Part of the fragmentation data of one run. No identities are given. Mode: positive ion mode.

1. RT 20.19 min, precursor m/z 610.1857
355.0715; 1.000
221.0854; 0.304
285.0111; 0.213
281.0526; 0.192
400.9864; 0.148
149.0456; 0.141
299.0632; 0.137
415.0388; 0.111
267.0003; 0.106
239.0962; 0.090
418.9972; 0.047
344.9784; 0.038
147.0663; 0.037
326.9672; 0.026
489.0579; 0.024
225.0439; 0.020
167.0562; 0.016
341.0196; 0.013
339.0399; 0.011
373.0818; 0.010

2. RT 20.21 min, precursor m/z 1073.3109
1039.4714; 1.000
355.2504; 0.405
356.1340; 0.231
904.2039; 0.214
1022.9308; 0.209
1015.9052; 0.203
1038.1023; 0.201
505.2866; 0.156
504.2652; 0.115
315.1293; 0.111
445.3030; 0.107
1038.7501; 0.097
986.7253; 0.089
825.4648; 0.086
429.3116; 0.066
357.2764; 0.066
431.1714; 0.063
803.7339; 0.063
342.0471; 0.060
1056.1553; 0.055
1020.8370; 0.048
371.1812; 0.048
280.8404; 0.046
341.0157; 0.045
286.0136; 0.043
345.1824; 0.038
846.5975; 0.035
325.9983; 0.033

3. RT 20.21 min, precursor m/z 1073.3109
1038.3209; 1.000
356.3274; 0.151
430.2022; 0.128
519.2318; 0.126
966.0314; 0.109
429.2825; 0.102
504.1423; 0.098
1018.1330; 0.094
355.2770; 0.082
943.7765; 0.082
372.0286; 0.079
988.0591; 0.053
370.7578; 0.053
1037.1470; 0.049
222.1182; 0.047
594.3050; 0.045
425.1384; 0.045
265.0787; 0.041
1039.4114; 0.039
779.1965; 0.030
1013.4629; 0.025

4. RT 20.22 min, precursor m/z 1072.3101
1037.2518; 1.000
429.0886; 0.360
503.2763; 0.169
355.2561; 0.168
815.3962; 0.151
1035.7810; 0.132
445.2949; 0.094
281.1808; 0.088
799.0600; 0.075
341.2079; 0.075
886.2785; 0.071
1028.3004; 0.052
910.6085; 0.048
502.6714; 0.047
922.2992; 0.045
1025.8877; 0.040
939.8849; 0.040
371.0987; 0.035
988.0171; 0.033
325.0525; 0.029
444.1753; 0.025
797.5311; 0.025
221.1992; 0.020
223.0638; 0.020
1053.9293; 0.014
812.5907; 0.014

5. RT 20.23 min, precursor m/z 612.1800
357.0691; 1.000
355.0712; 0.591
356.0719; 0.364
221.0851; 0.328
149.0455; 0.214
285.0110; 0.181
402.9840; 0.173
281.0524; 0.163
223.0816; 0.146
287.0078; 0.137
283.0495; 0.132
299.0629; 0.123
417.0359; 0.121
239.0960; 0.104
301.0603; 0.102
222.0853; 0.094
267.0003; 0.089
286.0106; 0.080
282.0525; 0.073
268.9967; 0.070
400.9852; 0.069
147.0664; 0.062
401.9865; 0.054
420.9959; 0.052
300.0632; 0.050
151.0420; 0.043
241.0926; 0.043
416.0378; 0.037

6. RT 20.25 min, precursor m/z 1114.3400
1029.6230; 1.000
580.2454; 0.333
1013.0926; 0.324
1097.2766; 0.316
1070.3889; 0.186
971.0876; 0.182
854.5692; 0.113
511.2405; 0.059

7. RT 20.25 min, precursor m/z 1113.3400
1000.2339; 1.000
769.3757; 0.783
778.6349; 0.689
1053.6810; 0.631
983.4717; 0.619
521.4664; 0.586
963.4531; 0.516
867.2277; 0.473
801.9713; 0.455
351.0735; 0.410
869.9459; 0.344
1039.1372; 0.321
705.4902; 0.311
1075.8032; 0.291
1077.9747; 0.285
1050.4257; 0.232
1031.5439; 0.202
752.5756; 0.191
861.8450; 0.173
1027.9854; 0.157

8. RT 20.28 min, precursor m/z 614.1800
357.0692; 1.000
359.0669; 0.574
358.0694; 0.471
356.0723; 0.246
223.0818; 0.239
221.0852; 0.220
287.0081; 0.197
355.0715; 0.197
149.0454; 0.176
283.0497; 0.161
404.9828; 0.136
301.0605; 0.126
151.0421; 0.120
402.9835; 0.110
222.0860; 0.101
419.0350; 0.096
268.9978; 0.080
288.0081; 0.080
417.0361; 0.076
286.0112; 0.074
281.0522; 0.073
285.0110; 0.069
241.0928; 0.068
239.0960; 0.067
282.0533; 0.064
403.9821; 0.062
284.0500; 0.058
289.0055; 0.056

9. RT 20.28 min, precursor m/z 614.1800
357.0947; 1.000
359.0865; 0.730
358.0870; 0.497
356.1202; 0.254
355.1109; 0.193
581.1632; 0.134
597.3342; 0.088
283.0856; 0.056
373.1420; 0.049
375.1530; 0.045
223.1217; 0.036
221.0970; 0.027
374.2341; 0.026
281.1664; 0.022
222.2323; 0.018
284.1247; 0.018
372.2277; 0.017
596.6830; 0.015
282.1785; 0.014
269.0354; 0.013
285.1018; 0.013
417.0636; 0.012
287.0131; 0.012
224.1572; 0.011
493.1358; 0.011
301.0313; 0.011

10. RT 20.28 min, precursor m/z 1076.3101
1041.0531; 1.000
962.5473; 0.332
926.1068; 0.327
991.8493; 0.306
1058.4242; 0.291
355.1163; 0.211
802.7867; 0.210
1025.6079; 0.185
507.0100; 0.150
448.1973; 0.149
872.5954; 0.147
871.6116; 0.142
521.1989; 0.141
664.2813; 0.137
578.3251; 0.136
388.9817; 0.126
978.5089; 0.123
719.6199; 0.111
801.1747; 0.108
974.5247; 0.106
926.7673; 0.098
447.3359; 0.095
358.2026; 0.088
884.0898; 0.057
651.6579; 0.053
718.8280; 0.050
1013.2346; 0.047
988.4915; 0.039

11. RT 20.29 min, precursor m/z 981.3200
963.5217; 1.000
933.6035; 0.461
921.2789; 0.413
945.7038; 0.395
896.7021; 0.317
923.9217; 0.313
713.8593; 0.301
965.2490; 0.283
867.2631; 0.281
950.7542; 0.264
731.3535; 0.259
909.6524; 0.258
937.0945; 0.254
710.3367; 0.248
797.2482; 0.248
739.5119; 0.246
477.3333; 0.243
771.5820; 0.220
604.3175; 0.199
911.3317; 0.183
885.5930; 0.180
714.8329; 0.179
828.3383; 0.177
736.5021; 0.171
525.3425; 0.171
922.2466; 0.171
597.6874; 0.170
561.5186; 0.165

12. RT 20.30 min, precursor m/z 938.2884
355.0713; 1.000
237.0804; 0.610
359.0297; 0.483
341.0191; 0.482
285.0114; 0.266
281.0540; 0.254
299.0634; 0.207
149.0454; 0.158
429.0901; 0.136
223.0643; 0.095
267.0031; 0.082
221.0862; 0.077
415.0369; 0.064
705.4473; 0.059
187.8852; 0.053
439.2497; 0.053
935.5193; 0.053
908.8848; 0.051
112.0239; 0.050
722.2926; 0.049
505.7345; 0.048
275.0012; 0.048
146.1667; 0.047
684.8358; 0.046
203.2553; 0.045
517.2482; 0.044
536.4016; 0.042
809.6156; 0.041

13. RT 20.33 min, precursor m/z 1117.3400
1031.9962; 1.000
1016.4970; 0.696
1101.1063; 0.641
874.9839; 0.591
1032.9152; 0.589
896.7821; 0.587
816.7596; 0.551
723.8519; 0.535
1038.0272; 0.495
743.7648; 0.468
977.9318; 0.448
1072.7941; 0.437
1089.6343; 0.419
757.6785; 0.414
985.4368; 0.375
1099.8787; 0.369
469.3826; 0.359
787.1408; 0.328
1058.9175; 0.312
455.1648; 0.257
1114.5348; 0.246
817.7996; 0.240
375.0378; 0.198
967.2035; 0.183
729.0046; 0.173
1014.3839; 0.167

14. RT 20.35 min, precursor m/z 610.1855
355.0714; 1.000
221.0853; 0.297
285.0110; 0.210
281.0524; 0.190
149.0455; 0.144
400.9863; 0.143
299.0630; 0.132
415.0389; 0.105
267.0001; 0.099
239.0960; 0.088
418.9971; 0.048
344.9780; 0.039
147.0663; 0.039
326.9671; 0.024
489.0577; 0.022
225.0438; 0.021
167.0559; 0.016

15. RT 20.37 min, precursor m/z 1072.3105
987.4680; 1.000
1037.5643; 0.772
1053.8538; 0.723
1014.1067; 0.362
878.3779; 0.275
986.7665; 0.232
268.9554; 0.232
877.7131; 0.230
1054.7761; 0.213
944.7414; 0.209
788.9155; 0.203
1036.3414; 0.202
1013.2017; 0.197
922.5988; 0.189
626.4003; 0.188
516.3958; 0.181
913.7210; 0.180
680.2560; 0.168
473.1627; 0.166
667.0984; 0.161
510.3198; 0.156
983.0126; 0.149
1014.7194; 0.148
984.8059; 0.141
1006.5978; 0.136
800.0974; 0.133
255.3068; 0.131
653.1113; 0.130

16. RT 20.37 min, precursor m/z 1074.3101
1039.3757; 1.000
482.0924; 0.727
1014.3050; 0.657
1056.3206; 0.584
945.2436; 0.564
499.5516; 0.442
1036.4211; 0.435
356.2485; 0.434
1030.3531; 0.434
988.9504; 0.422
1029.5012; 0.421
733.7195; 0.396
944.1370; 0.374
652.7020; 0.349
992.2497; 0.333
760.6080; 0.330
355.4247; 0.327
687.6101; 0.260
357.3102; 0.234
1012.2865; 0.233
973.7049; 0.205
1022.3802; 0.168
800.2950; 0.137
899.6907; 0.102
924.8006; 0.100
446.1559; 0.096
1011.1588; 0.082

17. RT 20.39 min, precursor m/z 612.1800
357.0691; 1.000
355.0714; 0.625
356.0717; 0.377
221.0853; 0.350
149.0455; 0.206
402.9840; 0.179
285.0111; 0.175
287.0082; 0.163
223.0815; 0.149
281.0526; 0.147
283.0494; 0.146
417.0362; 0.126
299.0628; 0.113
222.0855; 0.112
239.0958; 0.098
301.0598; 0.085
286.0118; 0.083
267.0001; 0.080
268.9967; 0.069
282.0532; 0.067
400.9846; 0.058
300.0640; 0.056
147.0666; 0.055
268.0022; 0.046
420.9978; 0.045
401.9859; 0.044
241.0922; 0.039
151.0417; 0.034

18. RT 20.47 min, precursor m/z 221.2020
203.0622; 1.000
164.8512; 0.257
193.2399; 0.218
175.2070; 0.198
163.1818; 0.169
162.0865; 0.126
179.0598; 0.126
161.1645; 0.122
123.1090; 0.109
177.1606; 0.088
204.2474; 0.081
113.1043; 0.080
147.1540; 0.068
135.0734; 0.067
133.1431; 0.067
159.0008; 0.053

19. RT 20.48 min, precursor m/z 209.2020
191.1017; 1.000
149.0241; 0.546
152.1578; 0.513
167.1566; 0.398
192.1972; 0.355
124.1183; 0.186
151.1599; 0.148
168.0443; 0.074
135.1525; 0.055

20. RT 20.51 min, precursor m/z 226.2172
167.2165; 1.000
166.0908; 0.819
141.0590; 0.657
208.1218; 0.387
150.1231; 0.302
209.2126; 0.193
168.1826; 0.160
180.2193; 0.109
184.1668; 0.063
169.2191; 0.048
165.1130; 0.039
184.9030; 0.028
126.1706; 0.027
58.9764; 0.024
122.1553; 0.023
152.1894; 0.022

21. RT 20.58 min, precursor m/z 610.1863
355.0711; 1.000
221.0852; 0.302
285.0109; 0.199
281.0522; 0.195
400.9860; 0.141
149.0454; 0.133
299.0625; 0.130
266.9999; 0.103
239.0959; 0.096
415.0383; 0.092
418.9961; 0.043
344.9781; 0.037
147.0661; 0.034
326.9675; 0.028
489.0573; 0.026
167.0556; 0.015
225.0434; 0.014
339.0385; 0.013
341.0198; 0.013
359.0281; 0.011

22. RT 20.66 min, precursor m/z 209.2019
191.1099; 1.000
182.2018; 0.694
149.0318; 0.482
152.1647; 0.402
167.1185; 0.354
124.1444; 0.181
153.2021; 0.130
113.0388; 0.085
151.1862; 0.080
121.1292; 0.060
163.1665; 0.058
173.1391; 0.030
147.1891; 0.029
109.1181; 0.029

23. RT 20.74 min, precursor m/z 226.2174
167.1930; 1.000
166.1329; 0.910
141.1243; 0.687
208.1690; 0.348
123.1215; 0.178
209.1710; 0.135
180.1153; 0.065
155.1893; 0.051
126.0621; 0.049
165.1632; 0.037
135.9920; 0.029
209.7886; 0.025

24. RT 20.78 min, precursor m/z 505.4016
496.8090; 1.000
487.2896; 0.952
488.4099; 0.570
497.4885; 0.528
445.0554; 0.408
447.2334; 0.345
417.3088; 0.262
421.2045; 0.182
420.1748; 0.180
357.2229; 0.165
446.1872; 0.155
429.3091; 0.120
441.2992; 0.118
459.2986; 0.106
443.3883; 0.101
448.1759; 0.098
375.3251; 0.094
415.4598; 0.092
283.0698; 0.089
431.2537; 0.087
331.1006; 0.086
419.3154; 0.083
395.3164; 0.083
377.1107; 0.081
460.5345; 0.080
461.2720; 0.074
489.4780; 0.070
470.3141; 0.069

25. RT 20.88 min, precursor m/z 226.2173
167.2049; 1.000
86.1018; 0.886
100.1363; 0.838
166.1018; 0.692
141.1374; 0.546
208.0697; 0.331
150.1009; 0.225
168.1428; 0.165
123.1272; 0.151
209.2076; 0.133
155.1598; 0.072
122.0556; 0.049
126.1280; 0.048
154.1604; 0.037
198.0166; 0.037
165.1902; 0.036
180.2201; 0.032
141.9778; 0.032
144.1665; 0.030
114.1104; 0.024
58.0220; 0.024

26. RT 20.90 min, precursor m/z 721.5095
721.5045; 1.000
703.6923; 0.184
661.3398; 0.156
663.5242; 0.110
645.2955; 0.063
704.6486; 0.060
633.6089; 0.058
647.4627; 0.053
685.5344; 0.053
662.4695; 0.052
660.2741; 0.052
637.0822; 0.051
311.0282; 0.036
601.4222; 0.036
621.1138; 0.033
591.4003; 0.033
665.6454; 0.032
511.6839; 0.031
639.2913; 0.029
658.1746; 0.029
638.1277; 0.028
275.1544; 0.027
572.1993; 0.027
327.2669; 0.025
548.0038; 0.024
473.2333; 0.023
627.5162; 0.023
251.1827; 0.023

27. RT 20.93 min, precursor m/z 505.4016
496.8033; 1.000
487.3836; 0.784
488.2898; 0.537
497.4854; 0.394
445.1140; 0.304
447.1723; 0.302
421.1700; 0.254
417.3311; 0.163
446.0463; 0.144
447.9806; 0.141
429.2192; 0.137
459.4243; 0.128
235.0683; 0.126
461.1585; 0.116
469.2704; 0.107
470.2763; 0.094
431.2465; 0.091
486.7201; 0.090
355.0549; 0.086
374.7353; 0.083
329.1051; 0.075
356.2090; 0.073
379.2788; 0.071
361.3527; 0.069
475.1499; 0.064
297.1461; 0.064
423.0698; 0.059
287.1211; 0.058

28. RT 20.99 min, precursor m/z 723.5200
664.5168; 1.000
663.4846; 0.965
705.5015; 0.937
706.5719; 0.725
665.4008; 0.177
608.3754; 0.117
593.3334; 0.088
635.3929; 0.064
271.0012; 0.056
573.3345; 0.049
638.0678; 0.044
641.0997; 0.044
317.2988; 0.042
309.2242; 0.041
411.0996; 0.041
609.4581; 0.040
580.5291; 0.039
335.1882; 0.039
617.4695; 0.038
453.2815; 0.038
533.4633; 0.035
599.3826; 0.032
353.3856; 0.031
692.3416; 0.030
629.4236; 0.030
485.5638; 0.030
291.3437; 0.029
666.4596; 0.028

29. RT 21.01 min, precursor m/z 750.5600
663.5917; 1.000
732.5809; 0.789
665.1356; 0.574
690.7761; 0.512
666.0546; 0.415
715.6053; 0.367
692.0749; 0.350
714.3402; 0.333
692.9757; 0.316
731.8152; 0.254
702.3069; 0.231
733.5947; 0.217
599.4281; 0.213
687.4416; 0.211
706.5511; 0.191
677.5158; 0.177
560.4705; 0.151
648.9465; 0.146
623.2010; 0.134
606.7297; 0.131
647.3954; 0.131
653.0953; 0.129
521.2941; 0.124
601.1760; 0.123
482.7132; 0.116
651.6431; 0.109
620.4047; 0.108
725.2289; 0.108

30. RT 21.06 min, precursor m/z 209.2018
191.0662; 1.000
182.2334; 0.597
149.1002; 0.489
192.1616; 0.425
152.1399; 0.403
166.9646; 0.334
139.1149; 0.287
100.1195; 0.182
124.1090; 0.143
135.1121; 0.095
163.1837; 0.078
121.1624; 0.060
181.1848; 0.045
168.0070; 0.034

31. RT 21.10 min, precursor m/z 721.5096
661.2823; 1.000
703.3661; 0.704
663.0422; 0.294
714.2170; 0.280
704.5995; 0.254
691.3333; 0.252
645.2949; 0.230
570.8148; 0.225
685.5956; 0.200
587.6555; 0.197
413.2350; 0.196
677.6371; 0.155
686.3536; 0.142
607.9669; 0.136
563.3274; 0.131
644.5134; 0.130
561.4410; 0.125
591.3868; 0.123
487.1166; 0.123
658.9365; 0.119
545.2181; 0.118
589.3905; 0.115
477.3163; 0.113
668.5042; 0.113
298.2288; 0.113
387.1042; 0.111
675.7044; 0.107
405.2821; 0.105

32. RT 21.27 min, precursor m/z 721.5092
703.4261; 1.000
591.3146; 0.729
661.4764; 0.533
636.5287; 0.479
704.4772; 0.411
647.3582; 0.249
663.0273; 0.215
712.3672; 0.199
663.6473; 0.190
503.4744; 0.188
633.4796; 0.177
607.5123; 0.171
685.5464; 0.148
405.3704; 0.145
571.5287; 0.142
639.3797; 0.140
684.7156; 0.137
341.1205; 0.132
637.2116; 0.128
517.5226; 0.127
677.8505; 0.124
334.3911; 0.122
415.2193; 0.120
660.2888; 0.119
581.2998; 0.117
575.3872; 0.115
365.2011; 0.111
419.4081; 0.110

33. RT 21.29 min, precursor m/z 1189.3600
1087.6710; 1.000
964.4706; 0.788
531.2557; 0.701
934.2104; 0.611
1031.0121; 0.605
876.2692; 0.532
1097.1672; 0.524
1102.6155; 0.474
754.5983; 0.464
1170.9460; 0.434
1114.3102; 0.384
1131.6450; 0.354
1070.6577; 0.349
1021.7459; 0.331
711.3787; 0.313
375.0897; 0.305
1172.0056; 0.293
1129.4021; 0.275
1040.8113; 0.222
1039.2957; 0.221
831.2225; 0.208
1085.1375; 0.204
1107.5515; 0.203
1100.8378; 0.197
671.3686; 0.185
551.1613; 0.167
791.8115; 0.164
1132.8912; 0.164

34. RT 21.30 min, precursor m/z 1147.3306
1113.4503; 1.000
429.2045; 0.403
1112.2706; 0.251
355.0497; 0.201
430.1074; 0.199
989.7864; 0.134
503.2728; 0.122
801.1265; 0.085
504.3099; 0.076
445.2703; 0.073
652.1089; 0.068
1097.1641; 0.064
816.3719; 0.047
357.1935; 0.046
891.1506; 0.046
1081.6016; 0.045
327.1239; 0.045
280.9521; 0.044
742.0696; 0.041
697.9271; 0.040
897.7161; 0.039
371.1755; 0.039
249.1035; 0.038
431.0002; 0.038
281.9548; 0.037
343.1670; 0.037
1063.3806; 0.036
846.7213; 0.036

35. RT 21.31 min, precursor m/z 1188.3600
1014.2004; 1.000
415.8324; 0.764
991.7171; 0.739
1151.8184; 0.704
1018.8311; 0.549
1115.4055; 0.527
626.6976; 0.400
1155.4060; 0.339
1152.7094; 0.281
964.8795; 0.268
1085.3185; 0.249
1128.3632; 0.232
787.9484; 0.206
493.1640; 0.198
966.1828; 0.154
357.3669; 0.111

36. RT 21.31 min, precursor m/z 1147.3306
1112.3745; 1.000
429.1841; 0.332
430.0568; 0.286
355.1260; 0.256
1111.7437; 0.157
503.1252; 0.154
1111.0999; 0.141
356.1061; 0.132
341.1381; 0.083
650.9587; 0.066
1087.1406; 0.049
281.2032; 0.043
372.1317; 0.043
1129.6152; 0.042
445.1957; 0.042
1095.9761; 0.040
446.1198; 0.036
504.1318; 0.034
371.2014; 0.033
284.8992; 0.033
959.4885; 0.029
577.1588; 0.028
753.2538; 0.028
286.3578; 0.027
670.1059; 0.024
266.9268; 0.022
519.9772; 0.021
1062.3667; 0.021

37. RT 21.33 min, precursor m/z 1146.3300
1111.3660; 1.000
1110.6655; 0.343
429.1164; 0.324
355.1440; 0.232
445.1199; 0.123
1109.1803; 0.110
503.1190; 0.102
371.0657; 0.097
577.0743; 0.093
1131.5535; 0.066
996.4480; 0.062
961.7321; 0.058
299.0099; 0.050
873.1967; 0.047
284.9924; 0.043
1043.4152; 0.036
265.1942; 0.036
266.8944; 0.029
341.1223; 0.027
358.9743; 0.026
251.0277; 0.025
294.9124; 0.025
281.0900; 0.023
1045.4601; 0.019
446.3987; 0.018
815.5817; 0.016
618.2109; 0.014
269.0700; 0.012

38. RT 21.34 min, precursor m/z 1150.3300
1114.6035; 1.000
1115.3491; 0.790
356.0604; 0.288
1132.8190; 0.264
430.1267; 0.223
1120.7063; 0.179
1112.7622; 0.160
1105.5103; 0.153
285.0102; 0.150
504.8677; 0.130
704.0858; 0.095
355.1638; 0.094
343.1857; 0.090
311.3527; 0.072
328.9071; 0.056
431.1898; 0.055
429.1039; 0.048
506.3608; 0.046
876.1165; 0.046
988.3870; 0.045
520.0131; 0.043
432.0762; 0.041
1099.9287; 0.039
961.0974; 0.038
326.9237; 0.035
287.9454; 0.027
451.0676; 0.026
447.1922; 0.026

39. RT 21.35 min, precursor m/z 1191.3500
1117.0596; 1.000
1155.9370; 0.958
1174.2028; 0.878
837.5739; 0.464
1108.2047; 0.454
731.5880; 0.389
1056.6525; 0.341
999.8703; 0.263
1150.2373; 0.222
1128.0873; 0.205
1095.4126; 0.080

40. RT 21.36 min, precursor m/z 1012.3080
355.0715; 1.000
237.0805; 0.707
341.0192; 0.553
285.0110; 0.448
359.0301; 0.417
281.0524; 0.383
299.0631; 0.302
267.0002; 0.221
149.0455; 0.172
225.0439; 0.144
223.0647; 0.131
429.0901; 0.114
221.0857; 0.112
415.0386; 0.085
207.0326; 0.053
147.0662; 0.051
167.0563; 0.050
239.0962; 0.044
371.1033; 0.038
311.1008; 0.033
324.9871; 0.032
344.9785; 0.032
163.0602; 0.026
326.9642; 0.025
268.9803; 0.022
400.9851; 0.021
207.0692; 0.016
672.4564; 0.014

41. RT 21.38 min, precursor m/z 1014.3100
237.0804; 1.000
355.0719; 0.890
356.0721; 0.499
357.0689; 0.471
341.0188; 0.455
285.0108; 0.428
281.0520; 0.380
149.0457; 0.321
359.0298; 0.314
299.0633; 0.310
267.0003; 0.263
342.0192; 0.199
225.0436; 0.189
223.0658; 0.172
360.0316; 0.167
343.0175; 0.162
282.0516; 0.155
238.0806; 0.134
361.0289; 0.133
286.0114; 0.114
300.0639; 0.114
287.0078; 0.104
283.0501; 0.087
239.0792; 0.084
221.0847; 0.074
301.0564; 0.069
147.0662; 0.068
430.0992; 0.067

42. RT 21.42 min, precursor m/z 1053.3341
993.1818; 1.000
984.4709; 0.868
1034.8340; 0.830
1010.0427; 0.825
809.3761; 0.746
651.4112; 0.528
1023.0980; 0.497
239.1152; 0.496
883.1694; 0.495
964.9146; 0.462
978.7524; 0.450
940.4101; 0.447
967.8791; 0.446
915.9702; 0.432
885.5600; 0.418
991.4080; 0.352
990.3824; 0.335
711.7858; 0.332
879.0785; 0.311
903.0455; 0.298
647.4897; 0.291
935.5599; 0.276
539.2815; 0.264
962.8946; 0.260
941.7175; 0.233
971.3989; 0.221
994.9794; 0.218
627.1422; 0.204

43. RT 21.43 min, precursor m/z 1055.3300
970.4432; 1.000
891.2427; 0.547
967.1896; 0.452
1019.9228; 0.427
753.4286; 0.419
1038.0131; 0.345
1036.7548; 0.252
899.4391; 0.148
992.5418; 0.128
707.2687; 0.087

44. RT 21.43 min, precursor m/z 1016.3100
357.0691; 1.000
237.0799; 0.975
355.0702; 0.874
356.0711; 0.668
285.0103; 0.637
239.0771; 0.440
341.0192; 0.431
343.0178; 0.378
238.0814; 0.363
358.0682; 0.363
281.0532; 0.357
361.0271; 0.354
149.0451; 0.341
299.0629; 0.338
266.9985; 0.316
359.0318; 0.313
225.0430; 0.295
287.0092; 0.290
342.0201; 0.253
268.9962; 0.240
283.0497; 0.215
360.0312; 0.197
223.0681; 0.171
267.9944; 0.169
388.9999; 0.150
312.0457; 0.139
530.6223; 0.134
95.0842; 0.132

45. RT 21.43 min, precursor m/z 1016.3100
967.2331; 1.000
505.2111; 0.211
431.0982; 0.188
981.4420; 0.169
429.1274; 0.132
430.1841; 0.122
965.8834; 0.119
506.1542; 0.107
507.0593; 0.106
357.1313; 0.100
432.1158; 0.094
503.1554; 0.079
355.0905; 0.076
356.0605; 0.075
504.1428; 0.068
433.1854; 0.061
371.2125; 0.053
373.1036; 0.041
343.1329; 0.041
951.2722; 0.040
281.1250; 0.039
358.1183; 0.039
980.5555; 0.036
372.2800; 0.033
282.0340; 0.032
342.0206; 0.032
283.1158; 0.031
447.2419; 0.029

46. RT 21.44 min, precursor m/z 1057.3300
999.7706; 1.000
1049.0347; 0.756
997.4186; 0.734
432.2778; 0.678
686.6887; 0.574
763.4870; 0.497
536.2713; 0.441
894.2495; 0.374
942.8428; 0.364
1021.7724; 0.358
1047.3656; 0.358
1038.9921; 0.302
1039.7706; 0.260
731.3635; 0.239
695.3606; 0.226
1022.8941; 0.216
685.4455; 0.195
925.8751; 0.177
788.3671; 0.173
972.6100; 0.114
1012.0551; 0.111

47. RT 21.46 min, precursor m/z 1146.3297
1113.4298; 1.000
1063.5573; 0.530
969.2845; 0.525
1062.7826; 0.521
1131.1604; 0.448
712.4600; 0.358
724.9555; 0.341
979.9648; 0.316
1129.7737; 0.315
864.1555; 0.312
1018.8693; 0.294
356.1014; 0.273
321.3169; 0.267
974.1191; 0.258
701.4171; 0.214
891.2965; 0.213
357.1674; 0.209
785.6296; 0.205
1134.1754; 0.196
815.3900; 0.196
653.0636; 0.179
1105.0522; 0.176
1094.2220; 0.167
1139.1425; 0.165
796.2175; 0.163
887.9982; 0.158
1130.4785; 0.155
1085.2213; 0.151

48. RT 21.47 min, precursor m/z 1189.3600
1130.4454; 1.000
855.6555; 0.664
1145.1469; 0.632
647.5703; 0.603
1150.1710; 0.568
419.2477; 0.528
1045.8464; 0.508
1171.3157; 0.474
1003.8423; 0.397
566.4985; 0.383
1067.1293; 0.361
1104.9103; 0.353
468.2224; 0.340
981.7653; 0.316
1104.0253; 0.312
768.9330; 0.312
1116.9369; 0.277
985.3002; 0.260
863.7291; 0.211
1071.8430; 0.178
341.1932; 0.165
1032.2469; 0.154
843.9140; 0.139
686.9667; 0.137
967.6703; 0.130
1107.4045; 0.116
1074.8676; 0.110
1039.2598; 0.109

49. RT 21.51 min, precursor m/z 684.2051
341.0193; 1.000
359.0303; 0.743
355.0716; 0.693
221.0854; 0.462
429.0906; 0.419
149.0456; 0.283
225.0440; 0.271
285.0111; 0.186
281.0526; 0.173
400.9863; 0.166
239.0962; 0.141
299.0630; 0.130
475.0056; 0.082
267.0002; 0.081
207.0334; 0.081
147.0663; 0.071
223.0647; 0.065
418.9970; 0.048
295.1046; 0.036
167.0561; 0.033
415.0391; 0.031
324.9880; 0.028
489.0581; 0.023
209.0126; 0.019
326.9675; 0.016
342.9993; 0.015
344.9793; 0.012

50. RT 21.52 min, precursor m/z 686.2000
343.0171; 1.000
341.0192; 0.988
361.0276; 0.741
359.0301; 0.709
221.0853; 0.680
357.0695; 0.630
355.0714; 0.614
342.0198; 0.562
149.0455; 0.537
431.0886; 0.504
225.0441; 0.451
360.0307; 0.444
356.0722; 0.380
429.0905; 0.228
239.0962; 0.222
281.0527; 0.216
430.0911; 0.213
223.0802; 0.201
402.9838; 0.197
222.0854; 0.197
285.0111; 0.182
299.0630; 0.145
147.0663; 0.138
207.0332; 0.132
287.0078; 0.128
226.0442; 0.120
227.0398; 0.120
283.0494; 0.116

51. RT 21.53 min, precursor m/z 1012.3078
355.0713; 1.000
237.0805; 0.683
341.0194; 0.510
359.0305; 0.397
285.0114; 0.354
281.0527; 0.330
299.0634; 0.291
267.0004; 0.179
223.0650; 0.130
149.0457; 0.125
429.0908; 0.095
225.0455; 0.094
415.0413; 0.071
221.0863; 0.058
207.0317; 0.052
324.9854; 0.050
581.2361; 0.039
209.0105; 0.039
287.0018; 0.038
163.8127; 0.037
834.0722; 0.037
445.0295; 0.037
120.0125; 0.035

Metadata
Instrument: LTQ Velos ETD
Method: lipidomics LC-MS/MS positive mode
Run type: blank
Project: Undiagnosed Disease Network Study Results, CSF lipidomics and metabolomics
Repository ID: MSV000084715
